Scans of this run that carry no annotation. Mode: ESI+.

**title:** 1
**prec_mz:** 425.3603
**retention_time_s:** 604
86.1029 / 3
94.9909 / 4
109.0997 / 5
115.8882 / 5
134.9977 / 4
149.0734 / 4
155.0223 / 5
171.9892 / 5
180.9861 / 6
184.8918 / 10
184.9172 / 6
196.8689 / 5
197.1061 / 4
201.1032 / 4
216.9218 / 3
225.1644 / 5
235.0701 / 6
239.0891 / 4
249.1426 / 5
259.2751 / 5
298.9615 / 5
324.3219 / 6
371.2173 / 5
383.3803 / 4
390.0887 / 6
408.7485 / 4
421.1598 / 4
425.3597 / 100
$$$$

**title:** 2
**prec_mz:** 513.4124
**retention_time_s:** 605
105.0659 / 8
135.1132 / 8
179.0630 / 7
184.9226 / 7
189.0244 / 9
191.1430 / 10
229.1583 / 7
263.1143 / 8
269.2441 / 7
270.8971 / 8
271.1131 / 7
281.1517 / 7
298.3088 / 7
312.0076 / 7
324.2790 / 9
343.8354 / 7
371.1675 / 7
385.2626 / 7
393.2282 / 7
403.2768 / 8
462.3372 / 9
493.5473 / 9
510.1250 / 7
510.3181 / 8
510.5891 / 10
511.1582 / 7
511.3965 / 14
513.4115 / 100
$$$$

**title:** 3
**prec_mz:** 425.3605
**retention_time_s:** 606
64.0468 / 7
87.9761 / 6
129.9801 / 5
162.0429 / 3
184.8872 / 4
187.1216 / 6
197.0811 / 2
226.2518 / 5
229.0622 / 5
242.8602 / 5
243.8464 / 3
277.1365 / 6
280.8787 / 3
291.1528 / 5
323.1169 / 4
324.3652 / 3
326.7289 / 2
343.2830 / 5
359.3713 / 2
380.4087 / 3
384.2063 / 5
392.4563 / 3
400.3881 / 3
415.4315 / 6
421.9316 / 2
422.3768 / 6
423.1575 / 5
425.3586 / 100
$$$$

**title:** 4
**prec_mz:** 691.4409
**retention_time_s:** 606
66.0266 / 7
115.1149 / 6
135.0024 / 7
189.9056 / 8
197.0756 / 6
205.0852 / 16
210.2257 / 6
223.0930 / 9
233.0820 / 14
251.0912 / 41
252.0949 / 9
253.1008 / 15
254.1006 / 6
261.9775 / 6
269.1011 / 19
307.1517 / 8
325.1624 / 16
342.7729 / 8
357.1551 / 6
366.2704 / 6
477.3281 / 6
519.2904 / 8
576.3566 / 8
579.3101 / 11
631.4175 / 18
688.4728 / 15
689.4815 / 10
691.4437 / 100
$$$$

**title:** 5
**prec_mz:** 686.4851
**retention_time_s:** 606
105.0721 / 9
159.1007 / 10
177.0941 / 11
179.1324 / 9
205.0870 / 23
206.0916 / 14
221.1320 / 14
223.0928 / 14
232.1111 / 9
233.0780 / 15
235.1496 / 10
251.0921 / 100
252.0963 / 23
269.1036 / 69
270.1016 / 14
287.3119 / 9
308.1459 / 36
325.1595 / 35
326.1652 / 14
382.2339 / 9
391.1774 / 9
402.7304 / 9
574.3372 / 9
577.3475 / 9
579.3193 / 9
628.4622 / 13
631.4241 / 11
632.4203 / 9
$$$$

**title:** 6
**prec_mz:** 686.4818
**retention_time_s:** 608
91.0567 / 9
132.0939 / 12
141.0579 / 8
177.1515 / 9
189.0933 / 14
205.0872 / 18
206.0925 / 11
215.0774 / 15
222.1558 / 8
223.0981 / 22
233.0776 / 15
251.0922 / 86
252.0959 / 34
269.1020 / 100
270.1006 / 12
308.1539 / 19
309.1515 / 20
311.1176 / 12
325.1663 / 46
326.1692 / 22
327.1633 / 8
367.1783 / 11
373.0463 / 8
380.2104 / 8
381.2218 / 15
442.9044 / 8
574.3369 / 12
628.4555 / 12
$$$$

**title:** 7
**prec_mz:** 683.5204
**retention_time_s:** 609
80.9473 / 11
104.0067 / 11
190.0969 / 11
205.0863 / 14
207.0979 / 15
223.0993 / 11
233.0850 / 35
234.1435 / 22
244.1406 / 10
251.0909 / 37
252.8710 / 10
253.2871 / 12
262.1426 / 26
267.3192 / 11
269.1010 / 100
269.1508 / 17
270.1069 / 20
271.0569 / 11
271.9905 / 10
299.1121 / 10
306.1357 / 12
308.1456 / 56
309.1530 / 21
325.1637 / 50
342.7775 / 16
366.1323 / 10
382.2259 / 14
574.3330 / 11
$$$$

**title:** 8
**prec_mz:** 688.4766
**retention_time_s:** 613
133.0986 / 11
147.0798 / 8
185.0790 / 8
205.0872 / 15
216.0721 / 7
218.9182 / 9
233.0814 / 23
240.0054 / 7
242.8502 / 7
251.0905 / 58
269.1030 / 31
279.1625 / 8
289.1267 / 7
308.1513 / 17
308.1797 / 7
311.1049 / 10
325.1646 / 14
381.2315 / 10
382.2297 / 7
404.2027 / 10
516.3232 / 12
575.3383 / 10
616.2917 / 7
628.4540 / 13
631.4218 / 13
632.4360 / 7
686.4477 / 22
688.4736 / 100
$$$$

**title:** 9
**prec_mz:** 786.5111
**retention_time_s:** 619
86.0941 / 8
124.0849 / 9
147.0145 / 8
168.0332 / 8
184.0726 / 59
184.1064 / 8
185.0764 / 8
199.1535 / 10
217.1083 / 8
226.9464 / 9
233.2137 / 9
270.9778 / 8
289.9380 / 8
318.1666 / 9
337.2674 / 8
346.1634 / 16
347.1640 / 10
364.1781 / 14
364.9420 / 8
452.8314 / 8
584.8175 / 8
623.5168 / 11
667.5123 / 8
705.5372 / 9
726.4794 / 12
728.5219 / 10
730.9633 / 9
786.5110 / 100
$$$$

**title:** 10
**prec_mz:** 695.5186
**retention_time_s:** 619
89.0623 / 7
141.9750 / 6
150.0891 / 6
150.1207 / 6
165.9191 / 5
184.8894 / 7
185.0814 / 5
205.0884 / 7
219.1429 / 5
228.1357 / 10
229.1190 / 5
235.0875 / 5
246.1450 / 5
251.0954 / 5
274.1388 / 9
275.1135 / 5
275.1449 / 9
276.1927 / 6
284.1281 / 7
292.1526 / 9
302.1369 / 14
320.1480 / 100
321.1485 / 15
376.2120 / 20
377.2222 / 6
394.2227 / 14
632.4259 / 6
640.4278 / 7
$$$$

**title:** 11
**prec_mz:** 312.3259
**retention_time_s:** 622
80.0734 / 12
80.9474 / 13
123.0886 / 10
130.1204 / 10
134.0293 / 10
148.0750 / 8
152.1031 / 9
165.0527 / 9
176.0647 / 10
184.8867 / 9
186.8957 / 10
190.0999 / 8
190.8983 / 10
191.0797 / 8
214.1025 / 8
230.1734 / 11
240.1444 / 12
245.0333 / 8
249.2585 / 10
251.0034 / 8
252.1512 / 8
254.1380 / 8
255.2256 / 10
256.1125 / 17
267.2805 / 8
293.1806 / 8
294.3356 / 8
312.3252 / 100
$$$$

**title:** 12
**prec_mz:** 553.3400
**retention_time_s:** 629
106.0827 / 12
137.1002 / 11
142.9404 / 14
184.8867 / 11
186.8869 / 10
195.9682 / 11
198.8563 / 13
208.8894 / 13
216.9180 / 12
233.0649 / 14
270.2780 / 10
282.2716 / 13
282.3184 / 12
288.2851 / 11
288.9335 / 12
318.9870 / 12
321.9050 / 11
415.4862 / 12
442.2174 / 13
466.5209 / 12
497.2792 / 100
498.2769 / 35
499.2861 / 13
508.5482 / 13
534.5728 / 11
550.6245 / 30
551.6296 / 53
551.7198 / 12
$$$$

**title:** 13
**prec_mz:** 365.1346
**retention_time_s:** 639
79.0555 / 78
80.9474 / 88
90.9751 / 92
107.0742 / 88
107.9668 / 78
138.9105 / 45
158.9701 / 100
160.0774 / 55
162.9905 / 49
172.9760 / 46
184.8927 / 80
189.9738 / 66
191.0302 / 65
236.1104 / 100
240.1166 / 84
254.1406 / 61
267.0758 / 38
282.3160 / 61
289.9626 / 43
294.1822 / 53
321.1362 / 55
322.1701 / 31
363.1984 / 46
$$$$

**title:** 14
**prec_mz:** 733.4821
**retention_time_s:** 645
101.0977 / 15
132.9888 / 15
184.0726 / 56
187.0350 / 12
190.0253 / 13
205.0799 / 13
206.8945 / 13
226.9509 / 27
233.1075 / 14
279.0848 / 18
295.8988 / 19
302.0895 / 13
317.1683 / 16
321.9265 / 14
324.9547 / 16
345.9273 / 14
351.0708 / 14
362.9170 / 13
393.3055 / 14
446.8528 / 13
460.1751 / 13
509.4139 / 13
618.8151 / 13
673.4675 / 18
674.4554 / 16
706.1289 / 13
730.5447 / 15
733.4749 / 100
$$$$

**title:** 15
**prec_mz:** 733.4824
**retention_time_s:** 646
133.1054 / 10
175.0920 / 8
184.0704 / 8
190.0201 / 15
216.9224 / 9
219.1315 / 8
223.0955 / 8
226.9508 / 10
235.0937 / 8
279.1081 / 8
280.0920 / 8
297.0950 / 9
320.8578 / 8
331.8393 / 9
354.1734 / 10
369.8564 / 9
423.0007 / 8
456.4392 / 9
506.2742 / 16
534.1151 / 10
621.3475 / 8
623.3688 / 9
671.4482 / 8
673.4625 / 17
693.2574 / 9
729.3603 / 9
730.5185 / 14
733.4816 / 100
$$$$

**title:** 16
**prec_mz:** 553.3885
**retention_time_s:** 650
125.0680 / 6
162.0492 / 5
168.0386 / 6
172.0097 / 5
187.0150 / 5
198.8603 / 5
210.1443 / 6
214.8329 / 6
226.9572 / 5
237.1130 / 5
258.8201 / 5
263.1935 / 6
264.1960 / 5
272.2036 / 6
273.2903 / 5
299.3459 / 7
302.9820 / 6
309.2814 / 10
309.3229 / 5
309.8581 / 6
313.1807 / 100
314.1859 / 24
315.1862 / 11
318.7675 / 6
509.5537 / 6
550.6240 / 12
551.6245 / 18
553.3876 / 36
$$$$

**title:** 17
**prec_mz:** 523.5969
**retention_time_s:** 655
89.0587 / 12
90.9727 / 11
104.9882 / 10
133.0871 / 13
135.0047 / 13
147.1352 / 11
190.0146 / 11
200.9534 / 11
203.7699 / 10
213.2565 / 11
216.9154 / 12
255.1775 / 11
270.2737 / 19
282.3055 / 20
283.2565 / 16
295.3489 / 11
305.2214 / 11
313.0400 / 14
341.0901 / 13
378.9858 / 12
404.1186 / 11
429.1991 / 12
478.2346 / 12
507.1110 / 12
521.4284 / 12
521.5800 / 11
522.0096 / 11
523.5980 / 100
$$$$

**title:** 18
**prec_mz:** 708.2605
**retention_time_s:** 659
164.2083 / 11
184.0701 / 25
185.0765 / 12
226.9515 / 12
234.8900 / 12
246.1203 / 16
272.9554 / 12
289.9659 / 11
290.1520 / 13
377.3240 / 14
421.9551 / 11
503.7730 / 11
504.1657 / 11
514.8045 / 12
519.1392 / 12
542.7138 / 14
605.3214 / 11
621.8418 / 11
647.4514 / 18
651.1849 / 15
667.2391 / 100
667.3113 / 15
668.2411 / 50
669.2295 / 85
670.2332 / 17
685.2500 / 27
687.2435 / 12
708.2642 / 72
$$$$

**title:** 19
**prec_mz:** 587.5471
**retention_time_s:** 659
80.9455 / 11
87.9768 / 14
133.0872 / 13
162.0451 / 12
163.0818 / 14
175.0343 / 11
179.1000 / 12
189.0323 / 13
216.9219 / 11
218.9215 / 17
226.9510 / 15
254.9778 / 15
256.8217 / 11
277.1888 / 12
302.0211 / 17
317.0062 / 12
323.9457 / 11
342.9103 / 14
345.1595 / 14
365.9310 / 13
402.8652 / 14
408.1573 / 13
408.9449 / 11
411.9292 / 13
447.3667 / 12
493.1611 / 11
585.4875 / 12
587.5476 / 100
$$$$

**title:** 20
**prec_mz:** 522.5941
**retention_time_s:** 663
90.9824 / 8
120.0000 / 9
124.0913 / 6
124.9387 / 8
133.0843 / 8
149.1283 / 7
160.1646 / 7
162.9979 / 7
169.0109 / 7
200.9498 / 6
216.9234 / 12
226.2531 / 7
226.9546 / 6
229.9581 / 6
233.0128 / 6
237.0509 / 6
260.8090 / 7
270.0454 / 6
270.2753 / 10
270.3077 / 7
271.2765 / 10
272.9048 / 6
333.1430 / 7
411.8142 / 7
445.4745 / 7
462.2318 / 6
520.5816 / 11
522.5919 / 100
$$$$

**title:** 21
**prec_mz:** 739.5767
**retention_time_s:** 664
67.0901 / 9
162.0469 / 8
177.0942 / 9
181.0467 / 8
187.0735 / 8
205.0852 / 12
213.1106 / 15
216.1599 / 8
216.9231 / 8
223.0985 / 9
233.0775 / 35
233.9028 / 9
234.0792 / 10
251.0898 / 82
252.0921 / 9
269.1000 / 100
270.1015 / 28
302.1374 / 11
306.1297 / 13
308.1469 / 51
308.1879 / 8
309.1566 / 13
348.1420 / 14
349.1448 / 8
376.2070 / 8
381.2245 / 18
539.3127 / 9
692.2607 / 8
$$$$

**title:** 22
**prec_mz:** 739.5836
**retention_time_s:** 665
90.9917 / 6
131.0852 / 6
151.0108 / 6
156.1149 / 6
181.0482 / 9
184.0723 / 16
187.0796 / 11
203.1199 / 6
205.0849 / 10
206.1313 / 6
216.9217 / 16
223.0931 / 20
250.9832 / 7
251.0896 / 52
251.1261 / 12
269.1009 / 100
270.1022 / 7
280.1565 / 7
306.1309 / 20
307.1335 / 10
308.1496 / 46
309.1532 / 8
326.1640 / 14
348.1497 / 9
350.1953 / 6
381.2243 / 14
425.2550 / 6
737.4597 / 8
$$$$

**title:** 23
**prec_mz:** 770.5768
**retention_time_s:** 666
82.9501 / 12
89.1113 / 13
135.0943 / 13
148.9323 / 11
184.0729 / 100
215.1200 / 12
216.9173 / 11
226.9543 / 18
226.9842 / 12
246.9161 / 18
251.0851 / 12
256.9042 / 11
263.0891 / 19
269.1013 / 21
281.1018 / 13
287.2200 / 11
307.0806 / 16
325.0923 / 14
326.1101 / 12
391.2824 / 11
437.1700 / 11
508.8675 / 11
562.6448 / 16
663.0373 / 15
707.5085 / 13
709.5139 / 12
729.4840 / 11
766.5669 / 14
$$$$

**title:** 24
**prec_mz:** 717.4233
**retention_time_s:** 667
63.0009 / 12
133.1055 / 20
147.0123 / 14
193.1597 / 19
226.9558 / 17
243.1269 / 24
256.8188 / 15
262.9525 / 12
278.1360 / 12
283.9982 / 13
286.9068 / 13
300.2615 / 13
314.2759 / 13
342.7859 / 12
397.9348 / 16
409.9542 / 12
477.3053 / 12
497.2770 / 100
498.2733 / 58
512.9205 / 12
546.9080 / 17
601.4145 / 13
605.3845 / 16
649.4760 / 14
661.3645 / 12
673.2371 / 14
715.5078 / 20
717.4288 / 29
$$$$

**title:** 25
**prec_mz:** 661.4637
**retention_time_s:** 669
85.1037 / 5
113.1349 / 5
124.0877 / 9
133.0660 / 5
157.1250 / 4
158.0108 / 5
186.0668 / 5
199.0803 / 5
205.0369 / 5
207.0657 / 5
207.1373 / 5
225.0741 / 17
280.1909 / 4
293.9148 / 5
296.1924 / 5
298.0153 / 5
342.0296 / 5
357.1426 / 5
437.2044 / 4
437.8878 / 4
438.2165 / 6
460.8782 / 4
549.3387 / 16
550.3374 / 13
601.4406 / 7
658.5036 / 5
659.5894 / 4
661.4625 / 100
$$$$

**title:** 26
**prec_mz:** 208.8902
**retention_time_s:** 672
84.0635 / 32
106.0622 / 6
121.0631 / 11
122.0670 / 5
123.0860 / 13
124.0875 / 22
125.0819 / 18
141.8826 / 15
148.0914 / 11
149.0689 / 14
149.0922 / 12
150.0655 / 100
150.0922 / 14
165.1157 / 13
166.0881 / 12
168.0777 / 28
170.0699 / 12
180.0799 / 14
181.1325 / 9
190.0965 / 14
206.9173 / 7
$$$$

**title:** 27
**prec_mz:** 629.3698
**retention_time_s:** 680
118.9747 / 8
131.0742 / 12
135.0008 / 10
154.0802 / 9
162.0492 / 8
163.1118 / 8
196.8570 / 8
205.0771 / 9
208.8895 / 8
226.9561 / 9
233.0209 / 8
256.8184 / 8
263.1488 / 11
266.1175 / 11
279.2373 / 8
293.0878 / 9
298.9810 / 9
321.1388 / 9
325.1199 / 8
337.0996 / 9
348.9175 / 8
365.1966 / 9
400.3584 / 9
411.8959 / 9
498.2765 / 14
525.8448 / 12
625.9069 / 10
629.3745 / 100
$$$$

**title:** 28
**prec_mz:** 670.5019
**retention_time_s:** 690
114.0656 / 3
129.9368 / 3
152.0957 / 3
177.0919 / 3
204.1355 / 4
204.1400 / 5
205.1404 / 4
232.8928 / 3
242.8816 / 3
257.0168 / 3
258.0153 / 4
276.1219 / 6
277.1179 / 3
294.1413 / 4
296.7279 / 4
298.8479 / 3
334.1255 / 3
335.1399 / 3
382.9209 / 3
391.3026 / 3
425.7371 / 3
439.8515 / 3
446.2453 / 8
475.2405 / 3
558.3784 / 17
559.3776 / 7
600.0074 / 3
670.5020 / 100
$$$$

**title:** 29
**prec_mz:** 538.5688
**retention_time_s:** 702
107.9686 / 16
149.1287 / 14
160.0367 / 16
164.0857 / 17
190.0190 / 13
194.0224 / 20
206.8917 / 18
216.9192 / 25
226.2597 / 15
226.9480 / 21
244.9330 / 17
245.1322 / 18
250.0776 / 13
253.9276 / 14
255.0612 / 14
255.2884 / 13
261.0762 / 15
282.2789 / 24
282.3159 / 12
284.2954 / 21
311.2976 / 16
382.3948 / 13
423.2374 / 12
462.3655 / 13
483.5350 / 13
492.5504 / 21
508.5427 / 13
536.5778 / 100
$$$$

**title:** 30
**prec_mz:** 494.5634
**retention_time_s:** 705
118.9052 / 9
133.0868 / 14
135.0086 / 12
135.1172 / 11
147.0124 / 9
162.9970 / 10
163.0558 / 12
176.0662 / 10
182.9858 / 9
184.8814 / 9
190.8948 / 15
192.9796 / 10
193.1951 / 13
203.0181 / 10
204.9886 / 14
213.0006 / 9
226.9537 / 14
227.9491 / 9
232.9798 / 11
243.9413 / 12
252.8514 / 12
253.9209 / 9
262.8713 / 12
363.1729 / 12
364.1902 / 11
422.3925 / 9
428.4385 / 11
494.5626 / 100
$$$$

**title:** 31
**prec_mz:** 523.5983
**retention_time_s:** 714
82.9463 / 19
87.9785 / 22
90.9753 / 16
124.0759 / 18
124.0914 / 20
134.0931 / 18
135.0034 / 22
158.9558 / 20
162.0469 / 17
173.1190 / 17
176.0642 / 23
181.0842 / 17
184.8882 / 20
193.9861 / 16
216.9209 / 33
220.8854 / 18
232.9949 / 16
242.8433 / 19
252.8871 / 16
282.3282 / 27
323.2007 / 16
338.1036 / 18
381.3136 / 16
384.2819 / 17
480.5142 / 87
481.5206 / 35
497.2380 / 16
523.5982 / 100
$$$$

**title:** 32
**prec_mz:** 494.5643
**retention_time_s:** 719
53.0607 / 12
66.9195 / 12
80.9508 / 15
87.9777 / 21
90.9797 / 19
104.0095 / 24
111.0558 / 15
112.9577 / 13
117.0959 / 15
147.0123 / 14
150.0869 / 13
159.9615 / 12
161.0293 / 13
162.0473 / 15
162.9973 / 38
176.0746 / 12
184.9763 / 12
216.1783 / 13
243.2965 / 19
270.2767 / 16
299.0296 / 12
299.1121 / 18
310.3132 / 12
318.3275 / 16
352.1412 / 13
377.1808 / 12
399.7904 / 15
494.5629 / 100
$$$$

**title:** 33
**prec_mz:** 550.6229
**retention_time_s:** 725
89.0606 / 14
90.9977 / 11
108.8982 / 17
129.9933 / 12
132.9998 / 17
136.1501 / 13
140.0749 / 16
158.9654 / 13
162.0461 / 13
184.9763 / 13
212.8388 / 14
213.0389 / 12
218.9190 / 29
226.9663 / 13
234.1105 / 13
242.9339 / 12
252.2739 / 13
254.2784 / 13
268.2984 / 12
290.9380 / 18
295.8856 / 12
296.2516 / 12
298.3459 / 25
311.2955 / 13
415.2966 / 12
508.5464 / 41
547.9498 / 15
550.6261 / 100
$$$$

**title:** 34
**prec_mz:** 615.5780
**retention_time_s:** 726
80.9472 / 14
87.9739 / 12
133.0848 / 10
162.0474 / 11
176.0684 / 25
190.0255 / 11
191.0161 / 11
198.8622 / 11
218.9185 / 10
226.9515 / 27
252.8804 / 13
278.9254 / 12
281.1943 / 15
285.9882 / 13
303.8234 / 13
311.0033 / 11
311.3074 / 16
328.3395 / 11
330.0203 / 13
338.9859 / 12
343.8713 / 11
345.9388 / 15
362.9212 / 11
410.8682 / 13
501.4816 / 11
559.5154 / 12
613.4915 / 12
615.5796 / 100
$$$$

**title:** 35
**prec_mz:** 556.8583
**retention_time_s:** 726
90.9777 / 38
109.1223 / 42
132.9908 / 36
147.0122 / 42
147.0822 / 44
176.0628 / 40
213.9916 / 37
216.9213 / 43
218.9162 / 44
221.9241 / 37
233.0288 / 39
235.0817 / 47
310.2921 / 43
311.2952 / 43
330.1467 / 43
364.3541 / 37
372.3356 / 40
378.3011 / 38
399.2339 / 48
420.4124 / 37
420.8691 / 43
423.2092 / 42
437.0617 / 39
502.9428 / 47
508.5400 / 70
509.5337 / 100
513.2579 / 39
538.5807 / 37
$$$$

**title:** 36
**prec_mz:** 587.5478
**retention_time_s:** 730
90.9777 / 13
120.0048 / 8
132.9907 / 11
158.9622 / 8
162.0474 / 7
200.9392 / 9
206.8918 / 7
216.9234 / 17
226.9489 / 15
236.9262 / 7
247.2065 / 8
257.9987 / 10
266.8998 / 7
284.2761 / 8
294.9151 / 7
306.2502 / 8
341.2112 / 19
343.2301 / 9
350.9892 / 9
371.1550 / 8
405.3502 / 10
417.9215 / 8
421.3259 / 7
425.4572 / 10
426.9141 / 8
427.3044 / 8
464.2100 / 9
587.5478 / 100
$$$$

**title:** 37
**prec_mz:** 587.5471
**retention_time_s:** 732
121.1027 / 8
144.0053 / 7
147.0123 / 8
158.9655 / 7
176.0693 / 7
190.9145 / 10
196.9829 / 10
200.9421 / 8
216.9189 / 14
218.9139 / 14
226.9487 / 7
242.8502 / 10
249.9365 / 11
254.0515 / 8
255.0538 / 8
276.0314 / 7
293.1802 / 11
298.1365 / 8
318.8633 / 8
325.2061 / 8
365.2921 / 8
381.1679 / 7
387.1331 / 9
410.0991 / 8
433.1268 / 11
444.9016 / 9
510.7617 / 9
587.5497 / 100
$$$$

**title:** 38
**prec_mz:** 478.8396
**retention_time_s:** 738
80.9525 / 46
88.0766 / 42
90.9769 / 52
98.0963 / 54
99.0831 / 37
104.0088 / 37
113.0592 / 40
118.0508 / 51
135.0032 / 37
140.8995 / 37
158.9674 / 39
176.0614 / 38
177.1763 / 39
184.8933 / 37
187.9923 / 41
204.0624 / 43
217.1204 / 37
228.2250 / 50
233.1868 / 37
256.2584 / 100
260.9481 / 40
280.0588 / 41
286.0724 / 42
289.0760 / 43
297.0049 / 42
317.8702 / 49
476.3325 / 50
476.4825 / 37
$$$$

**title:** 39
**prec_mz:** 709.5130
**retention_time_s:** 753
190.1165 / 9
203.0673 / 9
216.9250 / 15
226.9907 / 9
346.9165 / 9
383.1209 / 9
408.9414 / 10
422.7851 / 10
434.7593 / 9
439.2067 / 16
467.9021 / 9
494.3147 / 9
495.1061 / 9
495.2659 / 37
496.2678 / 32
551.3292 / 100
552.3287 / 56
553.3356 / 10
593.3793 / 9
607.3937 / 73
608.4000 / 39
609.3930 / 14
663.4537 / 87
664.4614 / 24
665.4672 / 13
706.5004 / 10
706.5504 / 14
709.5128 / 16
$$$$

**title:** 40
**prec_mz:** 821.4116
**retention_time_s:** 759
69.9452 / 16
90.9751 / 13
100.1209 / 12
138.1057 / 13
142.1484 / 12
156.0759 / 15
158.0141 / 14
158.0916 / 13
158.1891 / 11
160.0868 / 16
162.1029 / 30
164.0887 / 12
184.0719 / 13
310.2821 / 12
410.8447 / 12
419.8713 / 12
449.8807 / 11
481.1263 / 12
520.9437 / 13
526.9729 / 12
669.9202 / 14
685.4363 / 100
686.4343 / 58
686.4897 / 15
687.4485 / 14
707.4893 / 12
718.7542 / 11
761.5181 / 11
$$$$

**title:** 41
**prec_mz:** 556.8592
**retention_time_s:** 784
89.0608 / 55
90.9789 / 47
120.9848 / 40
158.9593 / 100
165.1140 / 48
173.0753 / 37
176.0704 / 40
178.0031 / 38
189.0106 / 44
216.9235 / 77
217.0887 / 52
219.9153 / 45
226.9494 / 94
233.0253 / 40
246.9539 / 42
254.8890 / 42
271.2831 / 41
286.9712 / 38
286.9947 / 50
295.9168 / 38
299.2535 / 42
311.2914 / 42
342.8111 / 37
353.0786 / 36
357.4250 / 43
372.8197 / 37
427.1615 / 38
554.5483 / 35
$$$$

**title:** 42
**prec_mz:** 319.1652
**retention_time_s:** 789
82.9429 / 10
94.9945 / 21
108.0616 / 16
146.0689 / 13
167.1224 / 12
184.8816 / 12
187.0340 / 8
199.0977 / 14
212.1056 / 17
212.1287 / 11
213.1106 / 53
213.1375 / 13
214.1138 / 9
223.1163 / 16
230.0780 / 12
233.0835 / 12
236.0978 / 14
237.1005 / 12
237.9004 / 12
248.1451 / 8
262.1407 / 11
266.1730 / 11
274.1157 / 12
278.1350 / 27
279.1446 / 14
302.1072 / 13
302.1383 / 9
319.1650 / 100
$$$$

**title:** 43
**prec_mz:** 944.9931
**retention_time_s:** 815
113.0696 / 42
121.0873 / 40
125.0302 / 33
186.0727 / 19
191.0764 / 29
245.0763 / 26
288.9203 / 19
333.1840 / 24
359.1777 / 23
379.1830 / 44
400.0882 / 24
497.1858 / 20
539.2036 / 21
563.7104 / 31
592.8304 / 19
657.3415 / 31
667.4513 / 36
742.1068 / 31
747.6354 / 20
758.6500 / 21
794.5571 / 29
803.0748 / 25
809.5664 / 22
820.7475 / 27
859.4826 / 19
881.5001 / 24
942.8949 / 24
944.9933 / 100
$$$$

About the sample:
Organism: Homo sapiens
Acquired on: maXis
Material: sputum
Method: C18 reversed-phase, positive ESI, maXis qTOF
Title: Cross Sectional CF Sputum Samples
Keywords: cystic fibrosis, sputum
